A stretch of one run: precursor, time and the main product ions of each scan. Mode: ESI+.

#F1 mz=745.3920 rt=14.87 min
# Product m/z	RA
101.056	51
107.967	54
351.866	68
371.097	49
380.310	76
525.036	70
625.308	59
628.765	100
633.150	65
645.360	76
648.112	89
683.467	49
723.734	57

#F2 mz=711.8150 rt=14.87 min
# Product m/z	RA
203.070	11
323.297	9
369.907	21
467.378	14
496.337	10
512.806	17
525.464	9
540.498	14
551.013	11
648.454	12
666.587	13
684.475	9
699.262	11
711.824	100

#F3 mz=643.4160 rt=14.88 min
# Product m/z	RA
133.085	65
208.107	71
225.103	74
293.179	61
415.258	90
418.096	68
478.229	65
578.767	100
633.025	87

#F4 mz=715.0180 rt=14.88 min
# Product m/z	RA
177.106	5
338.945	4
342.020	5
409.260	5
488.348	9
518.122	5
577.369	6
640.365	5
657.083	4
675.559	6
685.325	5
687.776	5
689.122	5
715.028	100

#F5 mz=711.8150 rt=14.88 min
# Product m/z	RA
157.100	6
159.130	5
159.141	3
173.157	5
315.978	4
323.291	3
372.226	3
389.207	3
415.287	4
429.198	8
603.923	4
610.400	3
652.577	3
711.813	100

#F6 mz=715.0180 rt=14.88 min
# Product m/z	RA
101.060	4
333.199	7
457.192	4
476.807	4
484.378	4
591.420	4
679.487	7
692.471	11
715.022	100

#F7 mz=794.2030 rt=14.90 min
# Product m/z	RA
525.401	92
525.415	61
537.493	61
620.410	82
693.453	55
707.120	100
755.004	64

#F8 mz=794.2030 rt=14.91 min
# Product m/z	RA
243.084	7
362.896	9
602.433	10
686.856	16
712.973	9
731.682	9
735.434	15
770.830	9
776.162	7
794.197	100

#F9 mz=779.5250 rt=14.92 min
# Product m/z	RA
139.081	38
220.063	28
301.212	100
364.366	29
383.216	28
580.870	40
618.535	54

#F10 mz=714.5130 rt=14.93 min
# Product m/z	RA
334.033	4
345.124	4
461.246	4
574.395	4
579.293	4
601.875	4
714.523	100

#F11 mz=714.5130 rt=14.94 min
# Product m/z	RA
199.135	4
213.108	4
221.074	4
361.156	4
469.965	4
611.598	4
665.898	4
668.401	4
669.466	4
687.098	4
714.518	100

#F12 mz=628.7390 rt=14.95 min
# Product m/z	RA
180.081	100
263.070	54
265.135	62
351.211	64
425.251	62
438.180	87
501.334	97
619.366	54

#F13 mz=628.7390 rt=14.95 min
# Product m/z	RA
89.068	100
133.083	25
247.128	24
321.701	28
341.002	28
371.237	24
408.805	25
447.293	26
459.197	40
500.921	59
524.836	26
528.746	27
584.333	40
623.625	66

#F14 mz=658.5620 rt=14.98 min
# Product m/z	RA
134.087	47
362.907	58
459.282	47
486.193	63
487.351	100
548.161	66
624.570	82
638.672	71

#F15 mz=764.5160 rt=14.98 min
# Product m/z	RA
307.181	6
371.111	10
375.110	6
381.024	14
405.340	6
487.245	7
487.475	5
488.796	6
579.362	12
579.519	8
627.074	5
747.022	9
749.843	6
764.524	100

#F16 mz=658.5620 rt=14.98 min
# Product m/z	RA
133.090	45
133.096	19
187.023	20
251.070	28
297.029	18
320.264	100
347.188	68
394.178	22
415.187	23
443.278	19
466.340	19
501.602	42
559.335	39
624.695	25

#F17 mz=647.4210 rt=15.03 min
# Product m/z	RA
186.120	20
258.978	20
273.109	40
306.077	47
309.926	30
517.388	20
536.307	20
570.376	40
611.555	91
647.420	100

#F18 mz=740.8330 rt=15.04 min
# Product m/z	RA
270.192	8
479.906	12
585.298	6
590.744	5
611.895	5
618.477	8
681.563	10
697.402	5
712.434	7
714.450	16
715.428	7
740.825	100

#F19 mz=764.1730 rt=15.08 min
# Product m/z	RA
200.166	84
221.107	41
355.076	41
358.083	96
371.092	37
427.483	100
453.130	57
522.381	53
543.816	49
586.438	49
622.128	63
622.231	63
682.965	37
711.670	37

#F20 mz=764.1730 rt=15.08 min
# Product m/z	RA
100.111	24
225.065	16
271.049	14
283.071	13
399.267	24
477.072	15
535.992	16
622.397	15
764.169	100

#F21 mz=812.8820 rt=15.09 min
# Product m/z	RA
406.228	25
601.330	37
720.411	42
725.967	51
812.892	100

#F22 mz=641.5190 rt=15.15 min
# Product m/z	RA
89.064	80
300.031	100
353.011	80
353.219	72
372.134	96
456.029	88
600.958	88
624.609	88

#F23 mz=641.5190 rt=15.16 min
# Product m/z	RA
162.995	100
225.052	100
357.061	71
496.822	71

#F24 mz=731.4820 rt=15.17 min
# Product m/z	RA
116.083	13
195.007	13
267.979	11
344.392	20
392.296	10
414.959	27
429.132	25
453.319	11
468.282	19
547.325	11
547.365	19
566.922	23
696.592	14
731.477	100

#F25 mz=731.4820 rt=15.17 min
# Product m/z	RA
96.079	72
296.229	100
454.445	72
465.058	72
514.248	76
550.867	100
561.358	100
574.393	96
619.471	84
647.350	80
685.574	88
690.470	72

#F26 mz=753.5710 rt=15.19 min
# Product m/z	RA
175.137	76
231.068	59
266.059	53
271.016	53
419.856	53
480.102	62
501.280	73
511.307	65
606.402	56
648.433	88
668.516	100
715.463	53
719.974	62
730.806	65

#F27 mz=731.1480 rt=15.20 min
# Product m/z	RA
90.978	4
252.139	4
265.155	5
303.152	4
318.010	5
359.207	7
403.389	4
462.493	5
543.188	5
605.384	10
664.452	4
674.956	5
706.933	6
731.155	100

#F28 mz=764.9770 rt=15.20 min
# Product m/z	RA
109.092	62
173.084	40
373.193	58
409.306	55
442.198	40
463.090	38
524.468	100
603.777	42
614.945	34
616.935	38
620.436	38
645.310	40
667.451	34
682.961	38

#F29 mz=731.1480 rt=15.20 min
# Product m/z	RA
216.926	6
308.146	4
317.918	6
338.201	4
374.993	5
377.203	5
388.791	5
504.059	5
559.421	5
648.980	13
731.159	100

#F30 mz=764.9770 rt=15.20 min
# Product m/z	RA
100.117	57
186.124	45
357.770	62
370.223	43
480.882	45
610.241	50
681.500	100
682.918	43
724.929	43
764.977	57

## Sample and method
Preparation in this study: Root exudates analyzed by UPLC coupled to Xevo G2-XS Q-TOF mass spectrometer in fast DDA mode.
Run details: run type: pooled QC
Title: CoverCrop RootExudates LCMS/MS DDA
Keywords: cover crops
